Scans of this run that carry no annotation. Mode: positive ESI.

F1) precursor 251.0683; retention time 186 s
Ion m/z, abundance
251.068, 999
133.065, 25
191.070, 17
229.083, 17
218.876, 16
173.054, 15
165.087, 13
209.052, 13
215.129, 9
228.132, 9
194.005, 6

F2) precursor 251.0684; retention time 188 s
Ion m/z, abundance
251.070, 999
127.002, 29
111.985, 28
195.066, 27
191.070, 26
228.048, 25
240.079, 25
150.021, 23
114.070, 22
120.997, 22
158.994, 22
232.089, 22
138.017, 22
249.062, 22
229.084, 18
197.044, 18
227.070, 17
203.145, 16

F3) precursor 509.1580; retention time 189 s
Ion m/z, abundance
281.079, 999
251.069, 558
265.086, 210
299.088, 185
282.082, 168
269.078, 101
252.075, 80
266.083, 51
267.098, 42
300.089, 40
283.084, 38
401.113, 25
280.127, 24
322.099, 17
268.108, 13
157.099, 12
280.941, 11
392.102, 11

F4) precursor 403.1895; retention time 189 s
Ion m/z, abundance
371.113, 999
345.242, 465
335.125, 393
229.089, 354
384.108, 354
401.201, 337
334.119, 303
318.977, 295
350.075, 201
329.166, 196
275.079, 179
333.064, 179
362.093, 179
130.985, 175
230.036, 175
76.075, 171
267.077, 166
362.304, 166
199.076, 158
81.884, 154
293.026, 154
303.060, 154
159.049, 149
280.080, 149
288.082, 149
319.020, 149
336.131, 149
231.978, 145
300.027, 145
186.066, 141
224.982, 141
276.328, 141
294.990, 141
300.993, 141
141.025, 137
163.149, 137

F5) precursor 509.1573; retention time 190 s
Ion m/z, abundance
281.079, 999
251.068, 474
299.089, 237
265.085, 195
282.084, 180
252.073, 99
269.082, 85
283.084, 58
300.095, 47
266.084, 39
267.099, 27
213.056, 17
272.069, 16
280.132, 14
290.079, 13
268.100, 12
244.171, 11
168.057, 11
293.112, 11
260.097, 10
280.245, 10

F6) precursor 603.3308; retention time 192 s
Ion m/z, abundance
345.242, 999
349.142, 537
243.174, 519
125.058, 225
81.031, 169
281.078, 163
346.246, 156
350.148, 124
491.143, 77
261.185, 62
371.103, 62
266.068, 61
259.099, 57
380.117, 51
229.090, 47
244.178, 47
386.114, 43
378.119, 42
107.084, 40
331.044, 39
272.074, 35
492.655, 35
393.130, 35
346.185, 34
344.237, 32
345.124, 32
163.151, 31
183.099, 28
128.983, 27
318.973, 27
395.108, 27
287.051, 27
282.093, 26
344.042, 26
81.071, 26
184.009, 26

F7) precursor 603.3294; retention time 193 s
Ion m/z, abundance
345.241, 999
349.142, 455
243.173, 296
346.246, 181
81.031, 158
386.112, 148
281.078, 138
125.057, 126
244.177, 75
350.144, 72
491.140, 52
371.104, 45
282.083, 41
266.069, 39
143.068, 36
290.081, 35
95.085, 30
343.228, 28
272.068, 27
230.093, 26
379.115, 24
161.133, 23
297.114, 23
243.058, 22
347.259, 21
263.062, 21
82.036, 20
109.100, 20
213.050, 20
381.110, 20
387.102, 19
380.122, 18
370.090, 18
285.047, 17
300.095, 16
183.104, 16

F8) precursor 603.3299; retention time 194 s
Ion m/z, abundance
345.242, 999
349.142, 415
243.172, 270
346.245, 219
125.058, 189
81.031, 141
281.076, 128
386.108, 80
183.099, 61
491.142, 59
393.131, 45
350.142, 39
290.082, 37
259.099, 34
213.055, 34
299.091, 33
371.114, 32
347.254, 29
361.238, 28
229.083, 26
244.172, 26
327.156, 23
363.253, 22
274.086, 21
395.099, 20
241.086, 19
387.102, 19
394.130, 18
163.154, 18
349.200, 17
327.007, 16
143.070, 16
203.046, 16
380.114, 16
232.058, 15
328.161, 15

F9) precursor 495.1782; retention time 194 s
Ion m/z, abundance
265.083, 999
267.099, 284
251.070, 239
266.088, 104
268.103, 66
252.073, 47
270.072, 23
213.051, 21
371.108, 20
229.081, 19
161.098, 19
267.062, 19
380.119, 18
381.115, 16
262.089, 15
265.003, 15
268.155, 14
269.089, 14
290.091, 14
384.094, 14
242.071, 13
245.043, 13
394.126, 13
379.115, 13
253.079, 12
285.106, 12
128.063, 11
288.089, 11
171.042, 11
81.069, 11
211.071, 11
268.045, 11
371.083, 11
387.117, 11
388.122, 11
393.101, 11

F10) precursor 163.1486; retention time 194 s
Ion m/z, abundance
163.150, 999
107.087, 619
81.072, 293
106.073, 87
131.049, 81
80.945, 78
147.038, 76
82.078, 74
120.086, 74
140.969, 70
135.080, 60
147.067, 60
161.041, 58
108.086, 29

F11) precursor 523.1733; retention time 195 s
Ion m/z, abundance
265.084, 999
281.078, 650
267.101, 432
266.087, 287
299.091, 169
282.089, 103
229.088, 100
521.136, 84
311.063, 77
268.105, 73
315.118, 66
380.119, 60
297.095, 58
259.090, 56
231.101, 52
211.074, 49
245.124, 47
263.122, 47
285.102, 45
333.067, 45
279.184, 43
290.127, 43
371.108, 43
248.069, 41
250.993, 41
343.182, 40
382.109, 40
295.085, 39
388.107, 39
283.084, 37
399.105, 37
158.852, 35
293.163, 35
81.072, 34
275.076, 33
163.087, 33

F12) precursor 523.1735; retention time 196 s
Ion m/z, abundance
265.085, 999
281.080, 519
267.098, 236
299.091, 120
266.089, 113
371.110, 69
229.090, 60
387.110, 55
411.133, 54
230.086, 49
161.130, 43
203.180, 42
175.034, 41
257.072, 41
303.046, 38
141.020, 37
259.097, 36
268.113, 35
369.100, 34
521.136, 33
145.019, 32
309.070, 30
119.084, 28
380.117, 28
268.042, 28
412.506, 27
163.146, 25
245.119, 25
324.109, 25
287.039, 24
311.062, 24
364.358, 23
265.747, 23
233.030, 22
291.098, 22
297.053, 22

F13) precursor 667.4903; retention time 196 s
Ion m/z, abundance
345.241, 999
349.139, 257
125.057, 251
346.244, 243
243.173, 213
81.031, 149
244.178, 85
347.248, 61
141.025, 57
435.131, 52
95.085, 46
163.154, 45
159.034, 43
349.100, 42
183.101, 42
259.092, 39
491.145, 34
427.665, 34
657.199, 34
322.982, 33
457.113, 33
317.128, 31
410.111, 31
214.059, 30
218.052, 30
621.170, 30
331.071, 28
107.085, 27
343.137, 27
428.163, 27
133.094, 27
217.071, 27
283.075, 27
347.796, 27
288.077, 26
291.056, 26

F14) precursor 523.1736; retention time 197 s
Ion m/z, abundance
265.084, 999
281.080, 644
267.100, 353
299.087, 119
282.086, 106
266.084, 82
521.132, 75
405.126, 62
259.093, 49
245.115, 43
371.105, 42
388.120, 38
386.113, 33
163.148, 33
291.058, 33
303.062, 31
186.064, 29
280.129, 29
283.100, 26
387.113, 26
187.036, 26
211.073, 24
378.119, 22
119.090, 22
360.078, 22
411.134, 22
498.492, 22
159.042, 21
181.042, 21
229.092, 21
384.679, 21
255.043, 20
306.112, 20
518.973, 20
109.096, 20
233.122, 20

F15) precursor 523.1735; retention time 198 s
Ion m/z, abundance
265.084, 999
281.080, 549
267.099, 377
266.088, 226
282.084, 96
299.091, 87
371.106, 76
260.101, 61
521.131, 53
259.098, 49
387.119, 49
405.123, 47
257.069, 46
268.101, 46
285.111, 33
293.177, 31
275.072, 29
81.070, 27
187.039, 26
291.061, 26
163.148, 25
239.296, 23
265.035, 23
375.040, 21
406.124, 21
280.138, 20
283.094, 20
300.087, 20
229.087, 20
296.126, 19
299.040, 19
268.034, 18
194.863, 18
203.181, 18
108.088, 18
233.108, 18

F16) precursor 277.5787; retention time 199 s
Ion m/z, abundance
266.071, 999
275.077, 568
245.113, 170
161.041, 153
185.063, 140
219.136, 140
139.008, 134
189.058, 127
257.069, 127
265.035, 124
175.030, 121
227.072, 121
244.040, 121
222.134, 118
260.101, 118
187.039, 111
214.061, 111
243.072, 111
228.993, 108
265.079, 108
246.098, 104
269.295, 104
218.130, 101
165.072, 98
230.003, 98
233.958, 91
243.109, 91
165.965, 88
259.155, 88
123.033, 85
192.008, 85
243.019, 85
201.048, 82
213.052, 82
232.954, 75

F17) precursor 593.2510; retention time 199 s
Ion m/z, abundance
349.142, 999
371.108, 533
266.068, 293
350.148, 211
229.088, 187
476.139, 173
345.241, 156
379.124, 136
346.245, 131
267.035, 105
369.103, 91
265.086, 90
282.081, 89
483.145, 88
213.057, 84
484.147, 78
365.114, 77
243.172, 76
370.126, 76
371.789, 76
268.100, 72
303.055, 72
226.046, 71
372.101, 69
299.281, 65
351.141, 65
189.054, 63
477.143, 63
477.667, 63
349.101, 61
331.226, 60
380.130, 58
312.077, 53
362.095, 51
258.064, 50
383.103, 49

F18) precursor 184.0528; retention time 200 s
Ion m/z, abundance
170.042, 999
152.030, 516
182.053, 446
161.036, 392
179.045, 285
143.026, 268
97.968, 191
133.026, 188
160.019, 168
164.040, 148
169.050, 148
171.045, 141
162.037, 124
126.048, 121
177.954, 121
181.059, 121
184.049, 121
161.189, 117
141.955, 114
119.054, 107
124.038, 107
154.070, 107
155.088, 104
151.997, 101
163.007, 101
133.941, 97
181.129, 97
79.053, 94
113.945, 90
140.047, 90
147.114, 80
159.968, 77
162.010, 74
131.977, 64

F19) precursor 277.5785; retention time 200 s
Ion m/z, abundance
266.067, 999
275.072, 768
257.067, 327
175.038, 298
212.091, 242
248.062, 202
173.066, 191
235.212, 180
161.038, 147
260.056, 143
193.061, 140
249.118, 140
268.042, 136
274.056, 136
208.007, 132
242.994, 132
255.081, 129
264.077, 129
231.033, 125
245.116, 125
187.046, 121
208.938, 118
231.104, 118
257.138, 118
132.055, 114
163.059, 107
259.096, 107
210.064, 103
243.100, 99
267.031, 99
111.116, 95
177.955, 95
227.066, 95
236.004, 95
261.005, 95

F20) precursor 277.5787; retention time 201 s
Ion m/z, abundance
266.070, 999
275.078, 760
276.076, 616
267.076, 266
259.098, 168
213.061, 161
229.090, 161
184.081, 151
229.062, 151
268.030, 148
243.065, 145
109.101, 138
149.063, 138
182.125, 131
259.059, 131
175.039, 128
243.034, 128
264.074, 128
179.049, 121
225.049, 121
128.064, 118
266.776, 118
247.026, 114
265.084, 114
273.079, 111
217.058, 108
249.072, 104
274.086, 104
212.942, 101
221.120, 101
256.246, 98
255.929, 94
269.013, 91

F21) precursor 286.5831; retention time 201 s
Ion m/z, abundance
275.075, 999
266.071, 674
229.085, 395
257.067, 238
213.054, 111
211.074, 80
196.053, 72
273.071, 72
257.260, 69
274.073, 61
142.047, 58
159.041, 56
268.045, 56
150.982, 53
285.042, 53
249.070, 51
161.106, 50
277.082, 50
124.030, 48
212.076, 48
219.970, 48
242.001, 47
201.055, 46
151.146, 44
185.191, 44
185.060, 43
258.080, 43
266.276, 43
242.022, 42
173.059, 41
243.097, 38
271.016, 38
267.028, 37
275.885, 37
219.040, 36
249.156, 34

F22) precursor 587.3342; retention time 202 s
Ion m/z, abundance
345.241, 999
243.170, 430
371.102, 391
349.141, 325
265.088, 307
346.246, 289
327.164, 266
229.086, 207
476.138, 178
328.167, 122
81.031, 114
257.063, 112
125.057, 110
248.059, 94
267.093, 85
266.080, 84
244.170, 74
349.057, 70
201.050, 69
372.115, 69
163.149, 67
362.112, 64
477.157, 62
543.117, 60
363.066, 59
213.057, 58
239.072, 58
350.143, 57
271.097, 56
275.071, 55
285.039, 55
267.121, 53
343.224, 52
351.139, 49
312.113, 48
245.009, 47

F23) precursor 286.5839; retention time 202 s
Ion m/z, abundance
266.069, 999
275.075, 899
229.086, 679
257.065, 463
267.031, 251
175.047, 211
211.075, 151
273.069, 151
159.046, 125
274.061, 111
115.034, 109
155.111, 105
248.058, 105
187.042, 98
260.027, 98
223.010, 93
274.089, 91
261.043, 87
123.081, 82
284.091, 82
189.053, 80
132.990, 78
142.047, 78
212.077, 76
217.108, 76
173.099, 73
200.211, 73
213.049, 73
221.014, 73
275.222, 71
174.962, 69
199.083, 67
255.039, 67
169.064, 65
180.986, 65
201.056, 65

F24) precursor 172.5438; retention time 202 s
Ion m/z, abundance
150.015, 999
170.040, 774
84.961, 533
161.036, 494
154.079, 241
122.020, 233
132.007, 222
154.968, 183
169.038, 144
127.982, 140
132.929, 140
169.051, 140
152.030, 136
113.026, 124
88.013, 117
130.070, 113
162.032, 105
104.011, 93
128.062, 86
98.961, 78
128.026, 51

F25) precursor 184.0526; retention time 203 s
Ion m/z, abundance
170.043, 999
141.958, 355
152.028, 320
182.048, 285
161.035, 269
173.045, 230
179.047, 212
113.964, 187
159.971, 154
123.046, 152
97.969, 127
141.071, 97
182.079, 90
124.990, 88
168.057, 88
181.889, 78
134.018, 76
155.089, 76
119.959, 65
165.138, 65
131.977, 62
145.110, 62
151.847, 62
129.069, 58
184.051, 58
85.968, 57
167.112, 57
169.069, 57
128.065, 53
88.932, 50
132.024, 50

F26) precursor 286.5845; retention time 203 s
Ion m/z, abundance
229.087, 999
266.070, 945
275.076, 884
257.066, 495
175.039, 463
273.065, 245
230.089, 184
248.056, 181
267.036, 142
213.049, 140
283.089, 135
212.076, 132
265.292, 120
125.058, 98
187.037, 95
266.029, 93
265.991, 91
279.031, 91
284.080, 91
187.073, 86
211.080, 86
275.041, 83
263.807, 81
173.058, 78
177.043, 78
230.046, 76
249.040, 76
170.999, 71
260.069, 71
96.094, 69
257.253, 69
183.078, 66
219.087, 66
252.723, 66
257.712, 66
93.068, 64

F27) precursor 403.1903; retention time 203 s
Ion m/z, abundance
371.107, 999
403.191, 710
266.070, 687
334.116, 547
335.120, 547
175.034, 402
285.058, 393
345.239, 348
213.052, 298
267.031, 289
257.047, 271
229.083, 262
248.059, 244
336.127, 240
318.668, 235
272.070, 221
303.003, 212
241.961, 199
275.078, 199
281.073, 194
303.049, 185
195.030, 181
258.069, 176
267.072, 176
279.081, 176
279.062, 172
317.183, 172
264.928, 163
82.945, 158
371.029, 154
394.106, 154
152.028, 149
366.204, 149
288.094, 145
298.089, 145
343.225, 145

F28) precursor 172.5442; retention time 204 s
Ion m/z, abundance
132.004, 999
170.039, 565
161.037, 421
150.013, 359
105.003, 223
152.030, 206
115.050, 175
143.022, 175
137.055, 171
144.101, 171
145.066, 166
157.044, 166
152.007, 153
84.959, 149
117.065, 149
122.021, 149
131.928, 145
148.979, 110
111.080, 83
149.939, 83
134.018, 70

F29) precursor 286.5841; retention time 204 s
Ion m/z, abundance
266.070, 999
275.077, 699
229.087, 499
257.065, 268
285.049, 233
230.081, 112
248.059, 110
187.070, 99
284.070, 95
213.033, 93
283.088, 89
155.041, 85
185.062, 81
211.082, 81
154.077, 77
194.998, 77
209.034, 77
268.038, 77
147.042, 73
161.033, 73
245.114, 73
267.087, 73
194.068, 67
263.017, 67
277.005, 65
183.079, 63
189.044, 63
197.054, 63
232.982, 63
248.182, 63
265.041, 63
213.053, 61
245.068, 61
176.043, 59
188.035, 57
215.978, 55

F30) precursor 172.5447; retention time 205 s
Ion m/z, abundance
161.035, 999
150.014, 973
170.043, 606
132.002, 528
152.029, 528
147.045, 331
162.038, 305
155.084, 295
104.009, 243
160.207, 217
92.009, 186
111.004, 181
107.009, 176
110.975, 176
154.099, 176
113.939, 171
156.138, 171
128.061, 166
131.925, 166
90.946, 155
149.938, 150
139.987, 140
126.968, 135
89.963, 129
130.005, 114
143.022, 88
161.863, 88
150.088, 83

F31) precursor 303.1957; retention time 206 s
Ion m/z, abundance
290.081, 999
281.075, 549
273.074, 422
259.104, 408
291.083, 399
139.007, 370
265.080, 310
257.044, 295
203.178, 277
252.958, 272
267.074, 267
229.057, 239
264.062, 225
213.051, 216
149.015, 202
155.105, 197
142.095, 188
192.035, 188
205.065, 188
272.055, 183
285.171, 178
263.062, 169
163.074, 164
174.032, 164
161.096, 160
243.100, 160
177.030, 155
265.038, 155
276.085, 155
301.153, 150
243.047, 141
271.117, 141
135.080, 136
152.061, 136
241.141, 136
287.072, 136

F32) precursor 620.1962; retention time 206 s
Ion m/z, abundance
291.083, 999
506.657, 964
331.226, 883
361.229, 859
507.156, 790
272.082, 779
288.079, 627
163.149, 616
225.092, 616
395.126, 616
266.056, 581
272.053, 581
410.128, 569
393.296, 558
278.071, 546
402.157, 534
125.093, 511
393.109, 511
158.966, 476
273.077, 476
384.116, 476
370.139, 453
375.169, 453
385.089, 453
402.124, 453
203.172, 441
230.088, 430
361.058, 430
506.150, 430
214.059, 418
269.048, 418
283.071, 418
293.138, 418
449.176, 418
556.154, 418
570.370, 418

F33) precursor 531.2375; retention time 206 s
Ion m/z, abundance
259.098, 999
303.191, 344
81.031, 267
403.086, 175
415.204, 144
345.241, 142
379.122, 136
405.121, 117
201.058, 115
304.194, 115
369.104, 113
278.066, 104
322.115, 104
419.124, 104
446.462, 104
147.119, 100
186.927, 96
420.107, 96
281.074, 92
287.076, 92
209.083, 88
213.151, 88
299.056, 88
378.103, 88
428.165, 88
315.053, 85
310.063, 83
137.137, 79
107.088, 77
266.076, 77
418.141, 77
243.169, 75
292.114, 75
182.070, 73
235.097, 73
256.075, 73

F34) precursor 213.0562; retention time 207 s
Ion m/z, abundance
213.053, 999
161.043, 469
195.134, 251
143.999, 226
185.054, 218
98.099, 190
168.046, 178
197.145, 178
191.038, 170
187.043, 158
179.892, 138
180.104, 138
128.065, 125
197.055, 121
199.042, 121
140.057, 113
157.068, 113
185.020, 113
155.088, 109
187.063, 109
134.017, 105
167.018, 101
84.962, 97
125.987, 93
128.951, 93
152.028, 44

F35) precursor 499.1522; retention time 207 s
Ion m/z, abundance
259.098, 999
243.103, 340
268.107, 224
260.101, 175
252.070, 157
229.085, 156
384.106, 137
213.055, 114
266.071, 111
229.049, 100
393.115, 98
394.125, 97
175.034, 87
217.057, 87
385.092, 81
267.100, 77
251.069, 75
266.103, 68
243.062, 67
177.008, 64
271.103, 64
264.070, 60
291.097, 59
285.108, 58
396.070, 58
279.070, 57
253.079, 56
256.065, 56
318.041, 54
261.061, 53
282.092, 52
297.077, 50
233.003, 48
322.040, 48
372.113, 48
140.115, 47

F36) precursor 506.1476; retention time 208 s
Ion m/z, abundance
281.080, 999
251.068, 533
259.097, 274
265.084, 184
299.091, 146
229.086, 117
282.082, 86
260.102, 84
252.074, 57
269.080, 54
266.087, 50
371.103, 31
189.055, 26
243.103, 25
245.113, 23
281.023, 20
300.094, 19
201.056, 18
290.079, 17
333.065, 17
261.119, 16
275.078, 15
280.929, 14
280.132, 14
251.003, 14
401.115, 13
410.120, 13
267.097, 13
229.046, 13
198.065, 12
278.155, 12
279.078, 12
296.084, 12
266.875, 12
201.131, 11
240.008, 11

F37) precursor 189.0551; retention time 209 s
Ion m/z, abundance
131.047, 999
176.063, 699
127.024, 585
84.956, 557
176.030, 557
152.014, 514
175.064, 500
121.069, 485
178.037, 485
103.052, 414
148.973, 343
166.175, 271
174.036, 157

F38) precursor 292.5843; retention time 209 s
Ion m/z, abundance
251.069, 999
252.074, 240
269.084, 170
251.008, 40
251.027, 36
270.065, 31
270.082, 26
90.056, 25
281.077, 25
221.119, 24
265.068, 23
215.068, 21
230.081, 21
268.072, 21
165.053, 20
78.880, 19
229.077, 19
238.019, 19
243.106, 19
211.076, 18
281.045, 18
199.072, 17
185.061, 17
164.981, 16
253.074, 16
122.984, 16
291.076, 16
235.085, 14
256.059, 14
272.063, 14
85.099, 13
216.041, 12
269.039, 12
213.054, 12

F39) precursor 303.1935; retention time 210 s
Ion m/z, abundance
281.076, 999
290.079, 976
229.088, 314
259.098, 244
263.067, 229
272.066, 176
287.086, 173
274.050, 167
215.078, 162
277.802, 159
151.113, 156
280.971, 138
243.115, 129
198.062, 123
284.693, 123
181.115, 120
185.156, 120
273.061, 115
155.084, 112
171.042, 112
241.140, 112
266.049, 112
123.118, 109
286.079, 106
231.100, 100
125.060, 97
200.056, 97
163.146, 94
252.048, 94
217.061, 91
231.057, 91
153.071, 88
205.047, 88
211.090, 88
245.102, 88
81.032, 85

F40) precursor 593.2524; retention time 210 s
Ion m/z, abundance
349.141, 999
371.105, 883
476.137, 376
477.138, 270
350.145, 267
379.113, 179
366.110, 158
267.097, 148
345.240, 145
229.086, 140
346.239, 139
251.069, 137
257.066, 130
125.055, 121
275.075, 119
266.064, 115
285.042, 113
380.110, 113
372.101, 110
243.171, 106
265.084, 106
230.092, 101
282.079, 98
201.089, 97
335.120, 88
175.036, 76
185.059, 76
369.098, 76
492.146, 73
334.069, 69
365.121, 69
266.103, 66
281.074, 64
269.008, 63
320.950, 63
341.874, 63

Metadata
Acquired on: maXis 4G
Run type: blank
Method: maXis 4G LC-MS
Study: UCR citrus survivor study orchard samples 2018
